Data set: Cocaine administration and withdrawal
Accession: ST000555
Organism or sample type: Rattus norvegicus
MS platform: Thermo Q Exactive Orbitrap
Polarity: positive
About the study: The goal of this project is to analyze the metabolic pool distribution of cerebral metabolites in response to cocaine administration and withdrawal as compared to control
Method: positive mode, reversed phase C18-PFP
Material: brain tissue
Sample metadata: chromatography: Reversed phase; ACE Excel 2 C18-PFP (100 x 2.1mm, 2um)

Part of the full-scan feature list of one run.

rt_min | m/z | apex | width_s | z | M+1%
0.67 | 276.4 | 1.4e5 | 1 | - | -
0.67 | 272.9 | 1.3e5 | 2 | - | -
0.67 | 306.0 | 6.9e4 | 2 | - | -
0.67 | 472.8 | 6.7e4 | 4 | - | -
0.67 | 236.6 | 3.7e4 | 1 | - | -
0.68 | 299.9 | 1.5e5 | 2 | 1 | 15
0.68 | 291.2 | 1.2e5 | 2 | 1 | 12
0.68 | 330.8 | 8.7e4 | 2 | - | -
0.68 | 180.1 | 1.3e5 | 2 | - | -
0.68 | 174.2 | 9.1e4 | 2 | - | -
0.68 | 207.2 | 8.4e4 | 2 | - | -
0.68 | 326.8 | 8.3e4 | 2 | - | -
0.68 | 130.3 | 6.7e4 | 7 | - | -
0.68 | 201.3 | 5.6e4 | 4 | - | -
0.68 | 299.2 | 5.4e4 | 2 | - | -
0.68 | 313.0 | 3.6e4 | 2 | 1 | 35
0.69 | 333.3 | 8.0e4 | 2 | - | -
0.69 | 226.0 | 4.9e4 | 2 | 1 | 18
0.69 | 374.9 | 4.7e4 | 3 | - | -
0.69 | 218.2 | 3.5e4 | 3 | - | -
0.70 | 241.0 | 1.4e5 | 2 | 1 | 21
0.70 | 349.9 | 1.3e5 | 3 | 1 | 31
0.70 | 356.9 | 1.3e5 | 2 | 1 | 29
0.70 | 188.1 | 1.2e5 | 3 | - | -
0.70 | 367.8 | 9.8e4 | 3 | 1 | 36
0.70 | 119.2 | 9.6e4 | 2 | - | -
0.70 | 349.3 | 8.7e4 | 2 | - | -
0.70 | 332.0 | 6.3e4 | 2 | - | -
0.70 | 374.2 | 5.8e4 | 3 | - | -
0.70 | 355.8 | 5.3e4 | 2 | - | -
0.70 | 246.0 | 4.6e4 | 2 | - | -
0.70 | 212.9 | 4.4e4 | 6 | - | -
0.70 | 361.0 | 4.0e4 | 5 | - | -
0.70 | 465.0 | 3.7e4 | 3 | - | -
0.70 | 344.0 | 3.2e4 | 3 | - | -
0.70 | 202.0 | 1.4e5 | 3 | - | -
0.70 | 181.0 | 9.3e4 | 5 | - | -
0.70 | 481.8 | 7.3e4 | 2 | 1 | 23
0.70 | 187.2 | 6.6e4 | 4 | - | -
0.70 | 320.0 | 5.9e4 | 2 | - | -
